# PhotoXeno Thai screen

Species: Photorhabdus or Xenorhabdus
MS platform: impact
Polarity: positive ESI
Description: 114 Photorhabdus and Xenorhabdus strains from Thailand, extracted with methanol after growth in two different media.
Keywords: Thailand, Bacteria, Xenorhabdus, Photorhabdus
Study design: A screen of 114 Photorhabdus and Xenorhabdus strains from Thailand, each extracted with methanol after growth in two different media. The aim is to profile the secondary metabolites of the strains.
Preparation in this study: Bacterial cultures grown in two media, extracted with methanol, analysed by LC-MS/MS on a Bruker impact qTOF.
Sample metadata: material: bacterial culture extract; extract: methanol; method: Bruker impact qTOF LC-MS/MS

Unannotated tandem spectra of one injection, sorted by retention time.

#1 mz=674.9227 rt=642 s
Product m/z|rel. int.
99.0791|9
102.0663|60
108.0844|8
111.0719|4
113.0590|5
115.0743|9
117.0900|26
124.0799|57
131.0692|8
133.0853|100
134.0883|7
144.0764|12
146.0933|40
155.0985|25
157.1217|3
166.0901|10
168.1069|17
175.0964|5
175.1326|4
177.1122|53
178.1152|4
188.1033|11
190.1197|10
199.1253|14
210.1157|5
212.1334|4
221.1383|19
232.1296|6
243.1514|7
254.1425|4
265.1649|8
267.1714|5
285.1815|3
309.1901|5
384.2493|8
497.3329|3

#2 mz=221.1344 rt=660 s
Product m/z|rel. int.
95.0852|43
96.0266|14
96.0908|13
104.9383|11
105.9961|11
109.1024|27
112.0201|11
115.9716|11
118.9243|13
119.9306|12
121.0999|12
127.9800|13
130.0160|11
130.9962|14
135.0445|11
136.9265|12
139.0783|13
140.9937|18
141.9659|17
143.9754|11
146.0943|11
146.9982|14
149.0241|30
151.1513|17
154.9469|32
154.9855|13
162.0748|11
168.0373|12
174.0914|11
178.1091|16
179.0619|11
184.0007|11
190.0758|35
191.0847|94
192.0937|100
219.0945|11

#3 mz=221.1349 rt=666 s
Product m/z|rel. int.
102.9313|15
104.9321|15
109.0998|20
112.9704|20
116.9692|12
119.0005|10
120.0634|12
121.0639|9
126.9800|12
128.0798|9
128.9646|18
134.9304|13
134.9764|17
136.9525|12
137.9254|10
139.0375|21
139.9554|11
145.9289|11
152.9500|10
155.0563|15
157.0326|15
158.9244|15
161.0450|13
165.0679|13
166.0835|25
167.0088|15
181.9924|13
189.0668|29
190.0799|20
191.0860|100
192.0955|16
193.1326|11
197.9856|10
203.0815|15
209.0238|12
212.8787|18

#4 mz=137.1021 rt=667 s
Product m/z|rel. int.
110.0594|100
113.9393|52
126.9716|63
131.9469|30
137.1055|74

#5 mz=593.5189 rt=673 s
Product m/z|rel. int.
99.0794|2
102.0661|24
108.0855|2
111.0721|2
113.0582|2
115.0742|3
117.0903|6
124.0797|20
131.0697|2
133.0852|29
144.0760|2
146.0933|7
155.0989|4
166.0905|1
168.1067|3
175.1335|1
177.1120|9
190.1201|1
199.1257|3
221.1383|2
226.2520|2
268.2630|2
286.2739|2
292.2632|1
305.2476|2
308.2560|100
309.2589|17
310.2617|2
314.2546|2
447.8787|1
448.3848|1

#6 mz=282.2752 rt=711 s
Product m/z|rel. int.
95.0834|6
97.1010|5
100.0751|3
109.1001|6
115.0548|5
121.0985|4
125.1310|3
127.0528|3
128.0659|3
142.0397|9
155.0591|6
178.0770|7
181.0699|3
184.1135|5
185.0539|3
190.0771|8
191.0848|63
192.0924|70
193.0970|16
202.0780|32
203.0848|17
204.0916|8
205.1001|16
217.0995|3
219.0792|13
220.0889|100
221.0907|16
223.1176|4
224.2371|13
226.2507|10
231.0829|3
235.1116|12
240.2690|12
241.2735|4
267.1958|4
282.2778|4

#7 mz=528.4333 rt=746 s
Product m/z|rel. int.
97.1001|5
102.0660|7
111.1155|2
116.0696|2
117.0891|1
124.0803|3
126.0541|6
133.0854|6
144.0641|3
146.0936|2
177.1130|2
187.1443|3
195.1128|7
211.1436|9
212.1478|1
239.1393|34
240.1423|5
254.2841|100
255.2873|16
256.2914|2
257.1489|4
272.2950|96
273.2986|16
274.3011|2
282.2807|2
367.3683|8
368.3715|1
385.3789|37
386.3829|9
466.4013|2
467.4037|2
510.4267|7
511.4294|2
528.4399|1

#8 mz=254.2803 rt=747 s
Product m/z|rel. int.
95.0849|22
97.0987|17
97.9898|6
102.0888|11
108.9581|9
115.0550|12
116.1054|13
118.9429|8
121.0796|7
123.1189|13
126.0545|37
128.9661|9
131.1225|10
135.1140|8
160.9654|8
164.0931|15
164.9682|11
167.0715|14
170.0435|7
170.1544|10
185.8828|7
186.1880|9
187.8613|4
190.0260|6
197.0069|10
200.1992|17
242.9913|4
252.1230|8
252.1980|8
254.2834|100

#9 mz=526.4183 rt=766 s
Product m/z|rel. int.
95.0839|5
97.0630|2
99.0553|2
102.0663|18
115.0757|3
116.0694|9
117.0900|6
119.0846|4
124.0803|9
126.0541|31
133.0853|19
143.0806|3
144.0652|7
146.0928|7
155.0970|3
167.1180|2
168.1078|2
177.1120|5
187.1435|6
195.1124|19
211.1446|32
212.1474|8
229.1548|7
239.1393|100
240.1435|14
252.2662|2
257.1510|4
270.2790|88
271.2813|19
272.2876|2
383.3629|81
384.3667|23
385.3689|4
464.3861|4
465.3911|2
508.4105|3

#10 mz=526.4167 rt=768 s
Product m/z|rel. int.
95.0838|3
99.0545|1
102.0665|11
111.0728|2
115.0745|1
116.0698|4
117.0898|3
119.0844|2
124.0792|7
126.0543|23
133.0855|13
143.0801|2
144.0645|8
146.0930|3
155.0983|4
169.1307|1
177.1127|3
187.1439|6
195.1133|13
211.1436|27
212.1490|3
229.1561|4
230.1598|1
239.1392|100
240.1423|14
252.2661|1
257.1493|13
270.2792|69
271.2815|13
383.3630|74
383.4352|2
384.3660|20
385.3719|3
464.3839|3
508.4110|4
526.4181|2

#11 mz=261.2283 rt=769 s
Product m/z|rel. int.
95.0591|100
96.0656|15
97.1000|3
103.0515|3
106.0666|5
107.0595|35
107.0824|5
108.0638|6
108.0793|4
109.0749|4
119.0591|5
120.0689|4
121.0754|50
121.1015|4
122.0824|25
123.0882|3
131.0808|3
132.0841|3
133.0758|3
134.0951|4
135.0909|38
136.0959|10
147.0894|5
149.1087|6
162.1146|3
163.1229|9
167.0726|7
177.1373|13
191.0843|4
191.1531|3
205.0855|3
205.1709|3
219.1849|5
232.2053|6
234.2257|5
259.1226|2
